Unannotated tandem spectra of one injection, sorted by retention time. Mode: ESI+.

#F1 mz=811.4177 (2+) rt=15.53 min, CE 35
666.217;14
680.229;53
680.882;14
722.853;15
727.962;7
736.735;100
737.408;40
788.594;22
794.052;8
1066.501;7
1164.646;12
1165.571;19
1166.539;6
1222.506;8

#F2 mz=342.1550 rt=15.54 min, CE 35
129.973;4
180.187;21
229.112;5
260.995;9
273.991;100
288.269;5
293.934;5
314.178;6
319.046;8
324.142;24
325.143;9
329.792;7
333.114;32
333.795;11

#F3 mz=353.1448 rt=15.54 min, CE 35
261.179;21
263.082;20
263.935;25
272.146;55
288.947;17
307.772;96
308.385;23
317.834;21
325.263;17
326.291;19
335.121;66
336.157;34
344.045;100
344.996;58

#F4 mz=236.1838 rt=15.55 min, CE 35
86.107;100
87.098;57
166.101;3

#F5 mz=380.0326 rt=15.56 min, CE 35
311.936;100

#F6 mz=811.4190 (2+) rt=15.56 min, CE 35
666.489;13
680.257;37
680.997;13
722.828;10
736.930;100
737.938;4
788.511;18
793.652;8
1065.461;3
1066.415;5
1164.456;6
1165.496;14
1166.458;4
1222.579;7

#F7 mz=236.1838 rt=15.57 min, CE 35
166.174;100
179.094;9
180.185;11
189.877;3
191.092;6
201.172;2
202.873;4
208.115;11
213.107;8
218.020;12
218.939;14

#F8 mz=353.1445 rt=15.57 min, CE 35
163.205;15
178.193;14
257.044;13
264.046;16
272.159;12
308.080;100
308.983;12
315.068;13
320.671;14
325.018;13
335.098;74
336.094;48
344.025;81
344.976;49

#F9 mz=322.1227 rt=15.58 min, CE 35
114.110;6
208.177;11
234.021;86
263.189;2
292.144;2
303.979;4
305.095;100
313.152;4

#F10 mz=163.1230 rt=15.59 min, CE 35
89.103;17
91.032;5
101.111;2
107.022;67
115.079;3
117.147;4
119.095;2
122.109;3
135.114;17
145.051;100
146.997;2

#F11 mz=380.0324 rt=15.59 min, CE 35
311.940;100

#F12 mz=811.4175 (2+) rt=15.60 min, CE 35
666.587;12
679.817;10
680.472;55
722.841;11
728.076;6
736.422;25
737.028;100
788.466;23
793.955;10
1066.406;8
1164.495;11
1165.475;19
1166.555;6
1222.533;9

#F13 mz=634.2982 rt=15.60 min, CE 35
454.376;4
455.320;6
472.276;100
616.250;3
617.245;4

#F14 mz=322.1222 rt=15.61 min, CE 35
114.035;5
208.139;12
234.023;80
292.244;2
305.090;100
313.022;7

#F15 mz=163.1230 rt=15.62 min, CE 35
89.124;22
91.067;5
107.058;88
119.070;3
121.125;5
122.026;8
131.061;12
133.031;3
135.100;19
142.129;20
145.025;100
153.871;5

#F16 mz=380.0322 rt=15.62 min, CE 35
311.947;100

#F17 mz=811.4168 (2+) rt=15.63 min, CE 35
666.388;19
679.884;17
680.525;46
723.099;17
736.773;100
737.457;29
788.491;25
793.582;10
1065.428;7
1066.486;7
1164.559;12
1165.496;19
1166.580;5
1222.552;10

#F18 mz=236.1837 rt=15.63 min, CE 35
86.098;100
87.088;54
166.062;4

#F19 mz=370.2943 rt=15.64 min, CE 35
105.109;44
172.982;13
178.229;4
231.025;6
249.149;100
280.022;10
288.083;4
314.899;4
342.224;6
352.020;20
353.052;9
355.876;4
360.917;37
361.818;8

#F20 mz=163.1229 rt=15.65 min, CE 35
91.051;6
101.068;5
107.128;100
115.086;3
117.033;6
120.148;4
122.074;3
131.124;5
135.118;21
145.056;91
151.126;4
154.148;4

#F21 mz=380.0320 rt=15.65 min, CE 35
311.903;100

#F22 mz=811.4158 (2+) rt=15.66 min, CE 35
666.248;15
679.834;14
680.518;50
722.780;13
727.987;7
736.322;15
736.984;100
737.930;6
788.519;25
793.548;10
1066.527;8
1164.451;9
1165.516;19
1222.534;7

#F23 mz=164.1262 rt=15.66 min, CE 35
88.922;27
102.094;15
106.030;8
107.088;88
108.148;82
117.929;8
132.101;9
135.125;17
136.150;100
144.128;16
147.181;22
150.990;14
152.066;31
155.060;50

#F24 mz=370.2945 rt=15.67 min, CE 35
122.133;100
173.039;3
249.131;33
361.421;2

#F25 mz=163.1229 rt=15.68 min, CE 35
89.071;28
91.064;7
107.143;99
115.133;3
119.079;2
120.118;15
121.134;5
122.060;9
135.101;19
142.015;16
145.048;100
147.053;3

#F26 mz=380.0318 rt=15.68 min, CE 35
311.923;100

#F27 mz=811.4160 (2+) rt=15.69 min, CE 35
666.299;14
680.233;49
681.047;14
722.915;18
736.770;100
737.459;29
788.488;21
793.222;5
794.016;13
1065.372;6
1066.445;6
1164.559;8
1165.524;15
1222.572;8

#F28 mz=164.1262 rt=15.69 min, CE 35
92.960;7
100.062;9
104.917;24
107.022;89
108.060;67
116.152;57
118.125;16
121.126;7
131.949;14
136.140;86
146.011;100
147.154;27
155.159;45
157.962;39

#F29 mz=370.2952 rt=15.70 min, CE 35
122.125;100
173.127;3
249.185;28

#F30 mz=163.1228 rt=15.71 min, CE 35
91.116;5
101.012;9
107.041;100
120.044;19
121.163;4
122.014;12
127.049;3
131.157;8
135.133;17
141.923;4
145.120;62
153.891;7

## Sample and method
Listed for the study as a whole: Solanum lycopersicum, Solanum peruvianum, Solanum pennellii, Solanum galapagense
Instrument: LTQ-FT (Thermo Fisher Scientific)
Sample: tissue: fruit; organism: Solanum habrochaites; cultivar: LA1777
Title: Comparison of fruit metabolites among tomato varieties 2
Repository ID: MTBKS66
